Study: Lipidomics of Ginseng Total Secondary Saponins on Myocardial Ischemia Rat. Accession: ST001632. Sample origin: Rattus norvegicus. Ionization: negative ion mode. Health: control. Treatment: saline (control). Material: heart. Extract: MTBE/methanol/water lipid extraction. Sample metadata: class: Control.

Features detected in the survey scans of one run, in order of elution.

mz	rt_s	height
855.583	1241	1.6e3
836.566	1241	1.2e3
951.681	1242	1.7e3
849.565	1245	1.3e3
418.293	1251	1.3e3
742.500	1252	1.9e3
918.495	1253	2.6e3
806.414	1256	2.1e3
966.664	1259	2.3e3
855.581	1261	1.6e3
677.498	1261	1.5e3
677.497	1278	2.2e3
828.570	1278	1.6e3
742.499	1279	1.6e3
725.509	1280	2.2e3
849.565	1288	1.9e3
418.294	1291	1.2e3
600.390	1302	2.1e3
855.583	1306	1.8e3
677.497	1308	1.8e3
828.570	1311	1.9e3
966.662	1312	2.3e3
725.509	1315	2.3e3
418.293	1315	1.2e3
918.495	1316	2.4e3
863.484	1316	1.2e3
940.647	1322	1.9e3
905.579	1325	1.4e3
951.679	1329	1.8e3
806.414	1336	2.2e3
966.663	1339	2.0e3
849.565	1347	2.1e3
836.567	1348	1.1e3
677.498	1349	1.6e3
951.679	1352	1.7e3
855.584	1363	2.2e3
905.578	1363	1.2e3
742.499	1370	1.8e3
966.663	1375	2.3e3
725.510	1375	2.2e3
849.564	1375	1.7e3
905.578	1377	1.4e3
806.414	1380	2.1e3
742.500	1389	2.2e3
418.293	1389	1.3e3
966.664	1393	1.8e3
918.496	1394	2.7e3
806.414	1400	2.0e3
716.474	1404	2.5e3
828.570	1404	1.7e3
951.679	1406	1.4e3
966.664	1418	2.0e3
855.584	1427	1.0e3
849.566	1430	1.7e3
